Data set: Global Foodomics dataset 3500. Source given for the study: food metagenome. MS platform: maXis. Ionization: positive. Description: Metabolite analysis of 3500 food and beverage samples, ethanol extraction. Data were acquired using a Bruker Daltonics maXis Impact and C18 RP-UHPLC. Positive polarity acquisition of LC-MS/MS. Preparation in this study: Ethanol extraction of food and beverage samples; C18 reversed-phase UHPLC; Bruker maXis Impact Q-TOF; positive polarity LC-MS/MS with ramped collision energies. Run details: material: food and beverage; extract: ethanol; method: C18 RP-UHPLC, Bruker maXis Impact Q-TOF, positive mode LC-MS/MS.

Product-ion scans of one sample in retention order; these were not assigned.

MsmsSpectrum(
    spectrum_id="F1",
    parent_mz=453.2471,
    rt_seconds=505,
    MZ=[219.1561, 218.1538, 341.2674, 202.1232, 450.2980, 451.3050, 216.1397, 417.2515, 342.2763, 432.2744, 418.2605, 232.1341, 435.2921, 433.2848, 230.1509, 217.1448, 204.1352, 203.1219, 450.2303, 176.1021, 350.1920, 228.1363, 220.1603, 402.2267, 389.2224, 348.2022, 189.1181, 148.0776],
    abundance=[100, 92, 53, 52, 28, 21, 13, 12, 12, 11, 9, 9, 8, 8, 8, 8, 8, 8, 6, 6, 6, 6, 6, 6, 5, 5, 5, 4]
)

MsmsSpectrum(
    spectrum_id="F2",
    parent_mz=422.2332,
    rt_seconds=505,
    MZ=[392.1856, 393.1894, 422.2339, 136.0747, 108.0439, 394.1939],
    abundance=[100, 29, 26, 17, 11, 4]
)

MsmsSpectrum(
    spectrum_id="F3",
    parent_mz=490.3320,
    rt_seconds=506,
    MZ=[490.3324, 230.1533, 488.3157, 258.1847, 442.3103, 215.1293, 298.1794, 202.1219, 427.2681, 239.2362, 432.2915, 441.2850, 458.2687, 216.1381, 487.2809, 231.1562, 432.2526, 272.1950, 299.1819, 443.3124, 273.1863, 460.2836, 259.1924, 284.1632, 434.2726, 475.3146, 473.2894, 472.3317],
    abundance=[100, 48, 32, 28, 25, 21, 19, 12, 12, 12, 12, 10, 8, 8, 8, 7, 6, 6, 6, 5, 5, 5, 5, 5, 5, 4, 4, 4]
)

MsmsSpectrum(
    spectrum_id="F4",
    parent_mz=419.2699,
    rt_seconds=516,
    MZ=[419.2693, 282.1845, 178.1214, 218.1533, 244.1708, 283.1884, 229.1487, 242.1550, 363.2097, 202.1222, 179.1246, 219.1582, 267.1638, 245.1713, 364.2166, 254.1527, 392.1887, 150.0907, 217.1459, 173.1310],
    abundance=[100, 60, 53, 25, 21, 18, 14, 12, 11, 8, 7, 6, 4, 4, 4, 3, 3, 2, 2, 2]
)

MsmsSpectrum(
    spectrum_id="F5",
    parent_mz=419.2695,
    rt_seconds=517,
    MZ=[419.2682, 282.1852, 178.1216, 363.2054, 242.1526, 244.1711, 179.1257, 283.1870, 218.1523, 202.1242, 254.1551, 229.1474, 119.0865, 185.1323, 245.1706, 203.1299, 188.1138, 145.1026, 150.0881, 364.2090, 255.1508],
    abundance=[100, 76, 56, 15, 14, 14, 13, 13, 12, 9, 8, 7, 7, 5, 5, 5, 5, 5, 5, 4, 4]
)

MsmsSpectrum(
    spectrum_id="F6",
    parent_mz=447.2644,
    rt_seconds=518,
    MZ=[202.1214, 216.1368, 447.2633, 188.1052, 217.1413, 203.1248, 391.1996, 218.1177, 218.1518, 335.1739, 174.0902, 431.2438, 161.0950, 232.1329, 361.1919, 171.0300, 414.2253, 389.2236, 392.2095, 189.1096, 432.2453, 429.2531, 363.2064, 430.2592, 139.0024, 364.2130, 376.1751, 230.1171],
    abundance=[100, 75, 41, 38, 18, 18, 17, 15, 14, 11, 10, 9, 8, 8, 8, 8, 8, 7, 7, 7, 7, 7, 7, 7, 6, 6, 5, 5]
)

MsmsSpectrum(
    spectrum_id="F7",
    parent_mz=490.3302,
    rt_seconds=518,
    MZ=[490.3315, 488.3158, 256.1676, 258.1849, 432.2859, 404.2586, 202.1231, 284.1653, 458.2702, 471.3032, 434.2627, 406.2701, 241.1468, 472.3088, 459.2695, 473.2856, 433.2817, 431.2661, 272.1643, 474.3010, 348.1950, 405.2616, 441.2549, 136.0770, 475.3068, 270.1873, 348.2353, 407.2784],
    abundance=[100, 22, 15, 11, 10, 10, 9, 8, 8, 7, 7, 6, 6, 5, 5, 5, 4, 4, 4, 4, 4, 3, 3, 3, 3, 3, 3, 3]
)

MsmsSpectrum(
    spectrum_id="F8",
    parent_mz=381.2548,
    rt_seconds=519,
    MZ=[337.1895, 338.1922, 216.1374, 323.1738, 381.2527, 188.1043, 164.1060, 217.1437, 135.1188, 365.2247, 173.0833, 339.2009, 324.1829, 136.0739, 187.0973, 202.1200, 307.1487, 163.1122, 201.1172, 336.1964, 309.1601, 145.1008, 189.1102],
    abundance=[100, 36, 28, 23, 11, 9, 8, 7, 6, 5, 5, 5, 4, 4, 4, 4, 4, 4, 4, 3, 3, 3, 3]
)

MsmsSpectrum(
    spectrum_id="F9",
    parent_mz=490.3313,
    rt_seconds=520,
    MZ=[490.3318, 488.3165, 458.2670, 404.2602, 473.2968, 432.2876, 475.3056, 472.3204, 433.2883, 256.1696, 434.2720, 284.1664, 258.1852, 470.3085, 431.2711, 471.2960, 202.1210, 267.1754, 234.1501, 406.2700, 270.1452, 416.2559, 241.1427, 459.2749, 476.3130, 460.2896, 252.9483, 474.3042],
    abundance=[100, 57, 13, 8, 8, 8, 7, 7, 6, 6, 6, 6, 5, 5, 5, 5, 5, 5, 4, 4, 4, 4, 4, 3, 3, 3, 3, 3]
)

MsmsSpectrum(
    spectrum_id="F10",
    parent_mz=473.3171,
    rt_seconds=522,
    MZ=[204.1376, 473.3167, 457.2856, 258.1849, 458.2909, 205.1417, 202.1201, 257.1876, 256.1674, 470.2638, 188.1050, 471.2701, 217.1439, 417.2523, 459.2940, 242.1550, 415.2361, 259.1889, 255.1611, 243.1599, 134.0578, 384.1940, 162.0904, 442.2660, 254.1511, 228.1400, 218.1480, 429.2495],
    abundance=[100, 64, 54, 21, 17, 15, 9, 8, 8, 7, 7, 7, 6, 6, 6, 5, 5, 5, 5, 4, 4, 4, 4, 3, 3, 3, 3, 3]
)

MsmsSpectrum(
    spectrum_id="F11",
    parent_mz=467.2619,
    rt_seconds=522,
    MZ=[202.1223, 216.1376, 258.1847, 259.1207, 274.1435, 407.2345, 188.1069, 217.1447, 457.2864, 465.2757, 203.1257, 230.1529, 464.2737, 355.2842, 286.1802, 211.0173, 254.1517, 408.2355, 258.1461, 165.1288, 256.1680, 419.2602, 449.2451, 242.1518, 389.2170, 384.1855, 174.0900, 187.0972],
    abundance=[100, 63, 38, 28, 27, 23, 23, 20, 19, 16, 16, 15, 15, 12, 11, 10, 9, 9, 9, 8, 8, 8, 8, 7, 7, 7, 7, 7]
)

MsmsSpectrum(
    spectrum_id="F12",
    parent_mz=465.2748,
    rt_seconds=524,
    MZ=[202.1223, 216.1364, 259.1196, 188.1068, 274.1424, 407.2297, 203.1272, 218.1550, 217.1405, 408.2383, 258.1501, 260.1207, 465.2682, 447.2745, 241.1081, 201.1103, 445.2501, 418.2536, 391.2007, 228.1372, 363.1690, 256.1727, 377.2195, 174.0852, 427.2685, 378.2295, 258.1850, 393.2257],
    abundance=[100, 71, 34, 32, 31, 29, 19, 13, 13, 11, 10, 10, 9, 9, 8, 7, 7, 6, 6, 6, 6, 5, 5, 5, 5, 5, 5, 4]
)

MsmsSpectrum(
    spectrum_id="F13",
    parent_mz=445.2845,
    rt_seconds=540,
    MZ=[230.1534, 215.1309, 202.1217, 231.1549, 165.1255, 216.1329, 191.1430, 433.2653, 218.1541, 232.1319, 171.0282, 429.2580, 310.1469, 188.1046, 166.1280, 203.1256],
    abundance=[100, 49, 30, 19, 14, 11, 8, 7, 7, 6, 6, 4, 4, 3, 3, 3]
)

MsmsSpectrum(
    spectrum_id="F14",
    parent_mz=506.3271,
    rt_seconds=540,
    MZ=[418.2735, 506.3289, 419.2773, 202.1201, 433.2953, 232.1319, 230.1537, 432.2892, 270.1499, 326.2137, 244.1327, 434.3054, 282.1867, 217.1600, 215.1364, 488.3053, 504.3149, 226.1210, 296.1604, 504.3626, 283.1908, 420.2857, 490.2964, 191.1436, 242.1460, 288.1584, 446.3056, 107.0837],
    abundance=[100, 52, 41, 35, 19, 16, 14, 14, 13, 12, 12, 12, 11, 11, 9, 8, 8, 8, 8, 7, 7, 7, 7, 6, 6, 6, 6, 6]
)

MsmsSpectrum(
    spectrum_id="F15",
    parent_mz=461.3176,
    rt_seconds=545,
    MZ=[244.1692, 229.1454, 245.1717, 228.1378, 230.1498, 216.1386],
    abundance=[100, 36, 20, 7, 6, 4]
)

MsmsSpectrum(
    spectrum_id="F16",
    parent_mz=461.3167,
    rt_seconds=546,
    MZ=[244.1692, 229.1456, 245.1720, 228.1387, 230.1497, 216.1370],
    abundance=[100, 36, 20, 7, 7, 4]
)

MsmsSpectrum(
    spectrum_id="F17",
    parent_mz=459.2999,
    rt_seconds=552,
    MZ=[230.1534, 215.1290, 258.1852, 202.1217, 244.1666, 231.1596, 216.1317, 187.0980, 259.1859, 186.0936, 203.1294],
    abundance=[100, 61, 30, 17, 14, 11, 6, 5, 4, 3, 3]
)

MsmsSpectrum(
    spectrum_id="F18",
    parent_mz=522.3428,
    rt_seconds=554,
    MZ=[327.2527, 150.0907, 328.2574, 284.1134, 151.0933],
    abundance=[100, 29, 21, 6, 4]
)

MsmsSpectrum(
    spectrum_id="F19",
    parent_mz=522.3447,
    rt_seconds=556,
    MZ=[327.2531, 150.0907, 328.2557, 284.1132, 202.1225, 151.0934, 329.2609],
    abundance=[100, 31, 21, 6, 5, 4, 3]
)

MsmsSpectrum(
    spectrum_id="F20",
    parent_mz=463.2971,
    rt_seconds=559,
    MZ=[244.1689, 258.1839, 463.2968, 393.2193, 407.2343, 226.1087, 259.1885, 202.1224, 245.1723, 394.2160, 408.2342, 216.1353, 229.1421, 215.1279, 138.0903, 243.1688, 242.1509, 246.1544, 420.2580, 188.1031, 190.0866, 406.2473, 165.1250, 233.1556],
    abundance=[100, 75, 28, 25, 22, 17, 16, 14, 10, 10, 8, 8, 8, 7, 7, 7, 6, 6, 5, 5, 5, 5, 4, 4]
)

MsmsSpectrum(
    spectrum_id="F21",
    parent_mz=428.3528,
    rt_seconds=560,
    MZ=[375.2069, 216.1378, 188.1064, 231.1483, 416.2591, 203.1180, 417.2587, 165.0910, 377.2229, 333.1596, 376.2226, 363.2048, 389.2244, 174.1257, 187.1001, 202.1233, 418.2587, 349.1903, 362.2043, 361.1905, 372.1899, 403.2339, 214.1262, 373.2263, 173.0853, 174.0955, 401.2362, 428.3529],
    abundance=[100, 97, 48, 42, 37, 35, 34, 31, 27, 19, 15, 15, 14, 13, 13, 13, 13, 13, 11, 10, 9, 9, 9, 8, 8, 7, 7, 7]
)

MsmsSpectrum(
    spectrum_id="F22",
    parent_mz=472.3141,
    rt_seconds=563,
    MZ=[258.1843, 259.1903, 243.1608, 218.1515, 203.1419, 215.1272, 241.1066, 230.1532, 216.1383, 256.1677, 242.1544, 228.1389, 256.1319, 202.1245, 244.1700],
    abundance=[100, 14, 11, 9, 9, 8, 8, 7, 6, 5, 4, 4, 4, 4, 3]
)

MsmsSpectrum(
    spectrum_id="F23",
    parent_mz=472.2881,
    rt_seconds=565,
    MZ=[230.1540, 258.1849, 215.1289, 218.1526, 202.1205, 231.1571, 259.1861, 243.1601, 242.1508, 203.1425, 256.1729, 457.2859, 241.1084, 216.1382, 203.1235, 470.2986, 172.1158],
    abundance=[100, 73, 41, 19, 12, 9, 9, 8, 7, 7, 4, 4, 4, 4, 4, 3, 3]
)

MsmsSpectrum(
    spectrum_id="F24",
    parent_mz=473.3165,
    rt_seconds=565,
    MZ=[230.1541, 215.1299, 258.1862, 231.1568, 202.1216, 216.1346, 218.1510, 203.1278, 259.1859, 214.1246, 187.0961],
    abundance=[100, 52, 20, 20, 19, 10, 7, 5, 4, 4, 4]
)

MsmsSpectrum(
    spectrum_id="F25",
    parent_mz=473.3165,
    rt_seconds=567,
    MZ=[230.1531, 215.1301, 231.1563, 202.1225, 258.1853, 216.1340, 218.1518, 457.2857, 214.1212],
    abundance=[100, 52, 16, 16, 10, 8, 5, 5, 4]
)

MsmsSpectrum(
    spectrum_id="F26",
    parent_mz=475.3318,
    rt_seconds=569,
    MZ=[258.1852, 259.1880, 230.1537, 215.1305, 243.1616, 216.1358, 202.1217],
    abundance=[100, 22, 18, 8, 5, 3, 3]
)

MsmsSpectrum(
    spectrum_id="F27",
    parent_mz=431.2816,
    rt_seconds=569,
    MZ=[416.2594, 417.2619, 218.1530, 165.0908, 268.1690, 431.2808, 377.2366, 375.2098, 188.1019, 233.1631, 379.2386, 216.1374, 177.0905, 362.2135, 388.2623, 418.2628, 378.2346, 191.1425, 401.2370],
    abundance=[100, 31, 19, 18, 11, 9, 8, 6, 5, 5, 4, 4, 4, 4, 4, 4, 3, 3, 3]
)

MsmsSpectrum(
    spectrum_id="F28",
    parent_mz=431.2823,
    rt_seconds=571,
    MZ=[416.2582, 165.0902, 417.2632, 218.1559, 377.2305, 177.0900, 362.2101, 216.1378, 149.0967, 205.1243, 268.1703, 233.1571, 431.2806, 163.1106, 418.2684, 191.1100, 429.3755, 188.1053, 378.2522, 189.1230, 253.1440, 379.2361, 166.0951, 164.0812, 231.1472, 201.1263, 401.2454, 226.1236],
    abundance=[100, 75, 36, 25, 17, 16, 16, 15, 13, 12, 12, 10, 10, 10, 9, 9, 8, 8, 7, 7, 7, 7, 6, 6, 6, 6, 6, 6]
)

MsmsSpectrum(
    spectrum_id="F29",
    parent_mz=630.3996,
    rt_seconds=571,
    MZ=[286.1420, 272.1280, 355.0709, 202.1221, 223.0619, 356.0702, 299.0611, 287.1476, 216.1384, 328.1534, 285.0099, 217.1451, 300.0620, 359.0287, 225.0470, 371.0992, 257.1033, 258.1472, 630.4003, 273.1296, 356.1509, 270.1132, 357.0774, 360.0268, 224.0627, 201.1225, 284.1301, 429.0879],
    abundance=[100, 53, 50, 39, 32, 28, 26, 25, 24, 18, 17, 13, 13, 13, 12, 11, 11, 10, 10, 9, 9, 8, 8, 8, 7, 7, 7, 7]
)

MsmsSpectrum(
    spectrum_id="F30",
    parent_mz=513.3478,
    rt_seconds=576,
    MZ=[513.3475, 270.1839, 242.1541, 296.2011, 271.1884, 255.1590, 243.1567, 218.1547, 210.1275, 240.1386, 241.1414, 297.2066, 256.1665, 497.3098, 226.1215, 214.1264, 228.1341],
    abundance=[100, 87, 28, 18, 15, 12, 12, 11, 9, 8, 6, 6, 5, 5, 5, 5, 3]
)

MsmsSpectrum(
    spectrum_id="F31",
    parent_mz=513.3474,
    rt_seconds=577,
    MZ=[270.1844, 513.3484, 218.1552, 242.1525, 271.1865, 278.1390, 296.2012, 297.2043, 255.1628, 243.1585, 240.1337, 226.1252, 241.1432, 214.1175, 256.1630, 210.1314, 282.1836, 511.3330, 190.1189, 497.3242, 499.3206, 202.1198],
    abundance=[100, 84, 36, 30, 25, 21, 20, 9, 9, 8, 8, 7, 7, 6, 6, 6, 5, 5, 5, 4, 4, 4]
)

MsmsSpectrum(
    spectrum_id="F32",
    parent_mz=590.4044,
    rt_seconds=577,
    MZ=[216.1381, 201.1137, 217.1402, 202.1161, 188.1056, 234.1460, 173.0833],
    abundance=[100, 30, 14, 6, 3, 3, 3]
)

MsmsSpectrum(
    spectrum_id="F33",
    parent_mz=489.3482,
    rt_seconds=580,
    MZ=[258.1847, 272.2004, 273.2036, 259.1872, 243.1614, 256.1707, 215.1289, 257.1764, 242.1531, 202.1239, 230.1579, 229.1451],
    abundance=[100, 90, 18, 17, 10, 6, 5, 5, 4, 4, 4, 3]
)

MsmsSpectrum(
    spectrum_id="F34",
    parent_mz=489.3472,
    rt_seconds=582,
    MZ=[258.1837, 272.2015, 273.2043, 259.1896, 243.1633, 242.1528, 256.1694, 215.1318, 228.1365, 229.1481, 218.1194, 257.1775, 230.1552, 216.1374, 244.1687, 202.1214, 234.1474],
    abundance=[100, 87, 20, 17, 8, 6, 6, 6, 5, 5, 4, 4, 4, 4, 4, 4, 3]
)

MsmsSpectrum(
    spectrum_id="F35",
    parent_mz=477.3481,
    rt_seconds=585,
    MZ=[258.1849, 260.2005, 204.1377, 259.1880, 261.2047, 243.1610, 205.1404, 242.1538, 362.1935, 474.3338, 215.1297],
    abundance=[100, 56, 44, 20, 11, 9, 6, 5, 4, 4, 3]
)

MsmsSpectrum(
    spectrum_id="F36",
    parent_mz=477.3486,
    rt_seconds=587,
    MZ=[258.1848, 260.2013, 204.1379, 259.1888, 261.2025, 243.1607, 474.3357, 205.1414, 242.1532, 475.3389, 216.1372, 215.1315, 362.1958, 306.1317],
    abundance=[100, 52, 44, 20, 11, 9, 9, 7, 7, 4, 4, 4, 4, 3]
)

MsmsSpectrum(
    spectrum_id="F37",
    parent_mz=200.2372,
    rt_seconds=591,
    MZ=[174.0917, 145.0892, 146.0970, 159.0673, 173.0802, 175.0939, 132.9558, 131.0741],
    abundance=[100, 18, 11, 9, 7, 6, 5, 4]
)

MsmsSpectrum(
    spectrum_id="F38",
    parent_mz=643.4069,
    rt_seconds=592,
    MZ=[626.4047, 628.3861, 328.1547, 388.1768, 629.3895, 627.4100, 282.1473, 370.1651, 295.1188, 312.1248, 310.1444, 300.1590, 230.1540, 389.1800, 594.3810, 329.1562, 296.1253, 308.1657, 324.1598, 352.1529, 630.3896, 296.1627, 270.1467, 239.2377, 280.1686, 609.3944, 608.3994, 311.1552],
    abundance=[100, 78, 56, 45, 34, 33, 25, 20, 17, 17, 15, 14, 14, 12, 11, 11, 9, 9, 8, 7, 7, 7, 6, 6, 6, 5, 5, 5]
)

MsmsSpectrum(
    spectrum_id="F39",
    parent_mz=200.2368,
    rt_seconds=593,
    MZ=[174.0911, 145.0885, 146.0953, 200.2397, 159.0678, 173.0874, 175.0957],
    abundance=[100, 14, 9, 7, 7, 4, 4]
)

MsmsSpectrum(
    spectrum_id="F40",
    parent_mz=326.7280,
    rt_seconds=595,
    MZ=[218.1541, 219.1579, 202.1228, 190.1231, 174.0933, 148.0738, 189.1131, 203.1274, 188.1059, 162.0923, 176.1066, 160.0770, 178.1232],
    abundance=[100, 15, 12, 11, 9, 9, 8, 6, 5, 5, 5, 4, 3]
)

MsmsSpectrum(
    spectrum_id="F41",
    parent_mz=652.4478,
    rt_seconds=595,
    MZ=[218.1535, 435.3016, 256.1332, 241.1100, 436.3005, 219.1576, 257.1355, 636.4164, 637.4308, 242.1160, 437.3077],
    abundance=[100, 67, 63, 36, 18, 16, 12, 10, 4, 4, 3]
)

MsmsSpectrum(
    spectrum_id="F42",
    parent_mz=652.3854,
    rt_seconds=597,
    MZ=[256.1332, 218.1529, 241.1087, 435.3025, 257.1353, 242.1098, 436.3005, 652.3815, 636.4192, 432.2889, 219.1555],
    abundance=[100, 67, 54, 38, 27, 10, 10, 10, 8, 7, 6]
)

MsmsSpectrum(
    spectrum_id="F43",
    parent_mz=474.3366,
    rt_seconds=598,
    MZ=[474.3378, 268.1693, 418.2762, 419.2794, 269.1717, 338.2113, 323.2357, 338.2591, 258.1845, 352.2267, 179.1432, 458.3067, 459.3120, 390.2778, 339.2184, 444.2915, 416.2577, 334.2161, 310.1801, 337.2502, 353.2352, 324.2383, 420.2866, 327.2664, 282.1870, 136.0721, 432.2935, 205.1551],
    abundance=[100, 23, 22, 8, 5, 4, 3, 3, 3, 2, 2, 2, 2, 2, 2, 2, 2, 1, 1, 1, 1, 1, 1, 1, 1, 1, 1, 1]
)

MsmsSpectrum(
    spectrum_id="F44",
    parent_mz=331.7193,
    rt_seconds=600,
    MZ=[202.1217, 214.1224, 174.0903, 203.1257, 208.1227, 218.1530, 194.1076, 180.0920, 215.1270, 186.0907, 187.0946],
    abundance=[100, 33, 18, 16, 14, 10, 6, 6, 5, 5, 3]
)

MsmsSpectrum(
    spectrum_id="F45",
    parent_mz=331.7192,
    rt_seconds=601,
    MZ=[202.1216, 214.1221, 174.0904, 203.1272, 208.1212, 215.1237, 218.1518, 180.0940, 186.0921, 194.1073, 175.0980, 217.1429],
    abundance=[100, 41, 22, 21, 15, 11, 11, 10, 7, 6, 6, 4]
)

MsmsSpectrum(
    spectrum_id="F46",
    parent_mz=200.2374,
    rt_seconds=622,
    MZ=[174.0912, 145.0887, 159.0695, 131.0714, 200.2368, 146.0938, 175.0906, 173.0807],
    abundance=[100, 18, 11, 8, 6, 4, 4, 4]
)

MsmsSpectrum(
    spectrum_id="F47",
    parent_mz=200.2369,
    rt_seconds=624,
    MZ=[174.0905, 145.0863, 146.0961, 200.2347, 173.0834, 175.0942, 131.0727, 159.0693],
    abundance=[100, 13, 9, 7, 5, 4, 4, 3]
)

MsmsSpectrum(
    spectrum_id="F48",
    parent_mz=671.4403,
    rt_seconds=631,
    MZ=[656.4157, 242.1539, 243.1604, 657.4199, 638.4150, 244.1655, 669.4680, 398.1940, 592.4401, 658.4203, 228.1397, 656.3169, 659.4318, 258.1854],
    abundance=[100, 72, 51, 46, 8, 8, 7, 6, 6, 5, 4, 4, 4, 3]
)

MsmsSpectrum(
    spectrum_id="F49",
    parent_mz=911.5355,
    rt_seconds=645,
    MZ=[911.5345, 616.3054, 615.3007, 359.0625, 239.2378, 617.3033, 872.5480, 598.2957, 360.0634, 873.5432, 907.5805, 597.2905, 341.0469, 908.5856, 581.2582, 599.2932, 240.2387, 893.5214, 427.2732, 428.2753, 303.0334, 871.5530, 874.5483],
    abundance=[100, 4, 3, 2, 2, 2, 2, 1, 1, 1, 1, 1, 1, 1, 1, 1, 1, 1, 1, 1, 1, 1, 1]
)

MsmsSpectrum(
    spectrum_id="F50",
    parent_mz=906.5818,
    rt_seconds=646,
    MZ=[615.2997, 359.0612, 906.5764, 871.5414, 239.2368, 616.3057, 597.2897, 341.0509, 872.5510, 427.2702, 303.0355, 240.2403, 598.2923, 360.0642, 617.3097, 255.0501, 327.0352, 873.5491, 323.0387, 299.0385, 361.0754, 171.0253, 854.5341, 853.5349, 377.0716, 329.0487, 189.0379, 342.0526],
    abundance=[100, 54, 45, 43, 40, 38, 26, 25, 19, 15, 12, 10, 9, 9, 8, 7, 7, 6, 6, 6, 6, 6, 6, 6, 5, 5, 5, 4]
)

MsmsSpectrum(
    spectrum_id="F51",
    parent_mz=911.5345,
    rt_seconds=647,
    MZ=[911.5356, 615.3023, 616.3066, 359.0606, 239.2373, 872.5491, 341.0477, 617.3065, 360.0628, 95.0858, 598.2919, 873.5433, 427.2648, 597.2911, 908.5773, 240.2400, 907.5801, 303.0385, 851.5171, 342.0516, 429.2733, 255.0533, 581.2447, 428.2768, 343.0634],
    abundance=[100, 3, 3, 3, 2, 2, 2, 2, 1, 1, 1, 1, 1, 1, 1, 1, 1, 1, 1, 1, 1, 1, 1, 1, 1]
)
